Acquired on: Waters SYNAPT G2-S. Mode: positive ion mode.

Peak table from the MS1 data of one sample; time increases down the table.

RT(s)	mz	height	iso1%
771	226.216	4.2e2	-
771	1046.844	3.9e2	-
771	354.287	3.9e2	-
771	605.389	3.6e2	-
772	383.316	6.4e3	27
772	1075.838	3.6e3	63
772	1091.810	2.5e3	62
772	997.760	1.1e3	45
772	733.523	8.5e2	-
772	572.488	5.0e2	-
772	774.544	5.0e2	-
772	701.533	3.5e2	-
773	816.604	1.0e3	-
773	882.765	4.1e2	-
773	686.550	3.8e2	-
773	722.552	3.6e2	-
774	926.714	1.1e3	71
774	732.510	8.6e2	-
774	578.659	5.7e2	-
774	313.187	4.5e2	-
774	718.558	3.7e2	63
776	952.729	2.6e3	60
776	556.407	1.0e3	-
776	927.717	9.4e2	-
776	813.599	7.0e2	-
776	776.536	6.9e2	54
776	236.168	6.3e2	-
776	795.611	5.4e2	71
776	561.361	4.3e2	-
776	635.467	4.0e2	-
776	978.833	3.6e2	-
776	768.670	3.6e2	-
777	974.734	5.4e2	-
777	820.627	5.1e2	-
777	173.078	4.3e2	-
777	759.553	3.9e2	-
777	365.137	3.9e2	-
777	379.193	3.7e2	-
777	839.291	3.7e2	-
778	733.551	5.8e2	-
778	489.211	5.7e2	-
778	771.561	4.1e2	-
778	775.583	3.9e2	-
778	903.704	3.6e2	-
779	908.704	2.7e3	66
779	766.655	4.1e2	-
779	815.588	3.9e2	-
779	684.578	3.6e2	-
780	882.688	1.4e3	68
780	838.659	8.6e2	55
780	811.584	7.3e2	57
780	706.512	4.5e2	-
780	727.539	4.1e2	-
781	816.591	1.9e3	40
781	230.248	1.3e3	-
781	304.300	1.0e3	-
781	335.167	5.2e2	-
781	774.554	4.3e2	-
781	748.552	3.8e2	-
782	864.677	1.6e3	44
782	818.604	1.2e3	66
782	838.664	9.5e2	50
782	929.630	6.6e2	-
783	124.087	2.0e3	-
783	793.592	1.1e3	53
783	395.168	9.0e2	-
783	240.233	6.5e2	-
783	483.221	6.2e2	-
783	783.572	5.6e2	-
783	598.628	4.8e2	-
784	131.064	3.4e3	-
784	199.004	1.9e3	-
784	159.059	9.1e2	-
784	149.074	8.5e2	-
784	439.195	7.2e2	-
784	194.118	6.6e2	-
784	187.144	5.5e2	-
784	150.113	4.9e2	-
784	148.087	4.5e2	-
784	527.249	4.0e2	-
784	165.114	3.7e2	-
785	255.219	2.6e3	44
785	236.907	1.8e3	-
785	130.967	1.4e3	-
785	201.002	9.5e2	-
785	132.965	6.9e2	-
785	173.992	5.0e2	-
786	244.867	6.3e3	-
786	250.860	5.1e3	-
786	139.988	4.9e3	-
786	506.777	4.2e3	-
786	245.866	4.0e3	-
786	287.889	3.3e3	-
786	122.964	3.0e3	-
786	216.911	3.0e3	-
786	137.988	2.9e3	8
786	110.009	2.8e3	-
786	215.914	2.6e3	-
786	320.793	2.4e3	-
786	218.868	2.2e3	-
